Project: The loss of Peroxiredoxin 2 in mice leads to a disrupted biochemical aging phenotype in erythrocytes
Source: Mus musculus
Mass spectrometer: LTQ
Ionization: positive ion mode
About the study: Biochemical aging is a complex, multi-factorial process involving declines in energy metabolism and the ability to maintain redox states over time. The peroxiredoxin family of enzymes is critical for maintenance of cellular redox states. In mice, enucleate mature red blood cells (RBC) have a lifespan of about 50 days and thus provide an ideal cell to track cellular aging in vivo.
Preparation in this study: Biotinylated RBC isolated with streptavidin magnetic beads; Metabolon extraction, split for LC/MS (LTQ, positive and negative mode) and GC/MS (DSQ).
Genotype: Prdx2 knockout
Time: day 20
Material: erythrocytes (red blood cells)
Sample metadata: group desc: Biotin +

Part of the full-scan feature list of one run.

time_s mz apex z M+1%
376 801.9 3.5e4 - -
376 320.7 3.1e4 - -
376 872.2 3.0e4 - -
376 813.6 2.7e4 - -
376 321.5 2.3e4 - -
376 541.2 2.1e4 - -
376 310.4 2.1e4 - -
376 540.2 2.1e4 - -
376 608.3 1.9e4 - -
376 480.0 1.8e4 - -
376 266.1 1.7e4 - -
376 715.9 1.6e4 - -
376 343.3 1.6e4 - -
376 822.6 1.5e4 - -
376 494.3 1.4e4 - -
376 776.6 1.3e4 - -
376 492.2 1.2e4 - -
376 525.2 9.4e3 - -
376 349.4 8.8e3 - -
377 436.9 5.5e4 - -
377 772.4 3.4e4 1 76
377 449.8 3.2e4 - -
377 519.6 3.0e4 - -
377 529.1 2.9e4 - -
377 226.5 2.8e4 - -
377 703.3 2.3e4 - -
377 315.3 2.2e4 - -
377 368.4 2.1e4 - -
377 447.3 1.8e4 - -
377 352.4 1.7e4 - -
377 348.2 1.6e4 - -
377 405.4 1.4e4 - -
377 568.1 1.3e4 - -
377 713.2 1.2e4 - -
377 559.9 1.2e4 - -
377 271.1 3.6e4 - -
377 317.1 2.4e4 - -
377 289.1 2.1e4 - -
377 521.4 2.1e4 - -
377 444.2 1.6e4 - -
377 366.3 1.5e4 - -
377 335.1 1.3e4 - -
377 475.9 9.4e3 - -
377 329.6 4.6e4 - -
377 833.2 3.7e4 1 53
377 318.1 3.4e4 - -
377 546.1 2.4e4 - -
377 334.0 1.8e4 - -
377 380.2 1.5e4 - -
377 459.2 1.0e4 - -
378 663.5 1.8e4 - -
378 633.8 1.0e4 - -
378 570.1 1.0e4 - -
378 588.2 8.8e3 - -
378 499.3 7.2e3 - -
378 317.9 2.7e4 - -
378 244.1 2.2e4 - -
378 365.8 8.5e3 - -
379 232.1 3.4e4 - -
379 418.4 3.0e4 - -
379 225.1 2.8e4 - -
379 340.4 2.6e4 - -
379 219.1 2.6e4 - -
379 319.8 2.2e4 - -
379 311.1 1.8e4 - -
379 342.3 1.6e4 - -
379 413.6 1.6e4 - -
379 374.2 1.5e4 - -
379 358.4 1.3e4 - -
379 414.4 1.1e4 - -
379 274.1 2.5e4 - -
379 326.3 1.9e4 - -
379 241.1 1.8e4 - -
379 314.0 1.7e4 - -
379 341.4 1.6e4 - -
379 438.1 8.1e3 - -
379 229.1 4.7e4 - -
379 103.2 3.2e4 - -
379 207.1 2.7e4 - -
379 292.1 1.7e4 - -
380 218.1 3.2e4 - -
380 190.1 2.9e4 - -
380 367.3 2.9e4 - -
380 304.0 2.5e4 - -
380 243.1 2.3e4 - -
380 215.1 2.3e4 - -
380 468.8 2.2e4 - -
380 327.5 2.0e4 - -
380 306.1 1.9e4 - -
380 242.1 1.8e4 - -
380 350.2 1.1e4 - -
380 377.1 9.1e3 - -
380 325.3 3.7e4 - -
380 385.3 2.9e4 - -
380 288.1 2.7e4 - -
380 281.2 2.0e4 - -
380 106.2 1.4e4 - -
380 327.1 1.1e4 - -
381 412.9 3.6e4 - -
381 272.1 3.2e4 - -
381 262.0 2.8e4 - -
381 298.1 2.8e4 - -
381 230.1 2.6e4 - -
381 329.2 2.4e4 - -
381 226.1 2.4e4 - -
381 216.1 2.3e4 - -
381 390.5 2.2e4 - -
381 160.1 2.1e4 - -
381 254.1 1.9e4 - -
381 258.1 1.8e4 - -
381 252.1 1.6e4 - -
381 250.1 1.5e4 - -
381 276.1 1.4e4 - -
381 339.1 1.4e4 - -
381 352.0 1.1e4 - -
381 366.2 9.6e3 - -
381 802.8 8.9e3 - -
381 123.1 5.0e4 - -
381 245.1 3.1e4 - -
381 310.0 2.5e4 - -
381 227.1 2.3e4 - -
381 285.1 2.1e4 - -
381 406.4 1.6e4 - -
381 319.3 1.3e4 - -
381 574.6 6.8e3 - -
381 114.2 4.9e4 - -
381 171.2 4.8e4 - -
381 335.9 1.9e4 - -
381 311.1 1.7e4 - -
381 349.1 9.2e3 - -
381 436.8 7.3e3 - -
382 278.3 5.3e4 - -
382 409.6 3.0e4 - -
382 159.1 2.6e4 - -
382 248.0 1.9e4 - -
382 305.2 1.2e4 - -
382 447.9 9.4e3 - -
382 520.8 7.3e3 - -
382 184.1 5.4e4 - -
382 295.0 4.3e4 - -
382 309.0 3.2e4 - -
382 336.2 3.0e4 - -
382 228.1 2.5e4 - -
382 253.2 2.1e4 - -
382 405.5 1.9e4 - -
382 158.2 1.8e4 - -
382 347.9 1.3e4 - -
382 371.2 1.3e4 - -
382 142.2 1.3e4 - -
382 528.7 1.1e4 - -
382 373.3 1.0e4 - -
382 433.5 9.9e3 - -
382 511.0 7.2e3 - -
383 233.1 2.4e4 - -
383 439.3 1.3e4 - -
383 377.5 1.0e4 - -
383 447.1 8.7e3 - -
383 445.0 8.2e3 - -
383 410.1 4.4e4 - -
383 231.1 2.6e4 - -
383 235.1 2.3e4 - -
383 261.1 1.8e4 - -
383 386.4 1.5e4 - -
384 217.1 4.8e4 - -
384 134.2 2.8e4 - -
384 146.1 2.4e4 - -
384 144.2 2.3e4 - -
384 222.0 2.1e4 - -
384 116.2 2.1e4 - -
384 128.2 1.5e4 - -
384 388.4 1.3e4 - -
384 291.2 1.3e4 - -
384 378.2 1.3e4 - -
384 432.5 1.1e4 - -
384 431.5 8.6e3 - -
384 400.2 8.2e3 - -
384 434.8 8.2e3 - -
384 193.2 3.4e4 - -
384 141.2 3.2e4 - -
384 259.9 3.1e4 - -
384 239.1 2.0e4 - -
384 806.8 1.9e4 - -
384 372.3 1.8e4 - -
384 340.3 1.7e4 - -
384 237.2 1.4e4 - -
384 413.3 8.9e3 - -
384 441.9 8.2e3 - -
384 220.0 3.4e4 - -
385 526.2 2.3e4 - -
385 804.5 1.6e4 - -
385 434.3 6.8e3 - -
385 330.0 2.0e4 - -
385 409.3 1.7e4 - -
385 306.1 1.1e4 - -
385 361.6 1.0e4 - -
385 211.0 3.2e4 - -
385 363.8 1.6e4 - -
385 373.1 1.3e4 - -
386 145.1 2.8e4 - -
386 147.1 5.3e4 - -
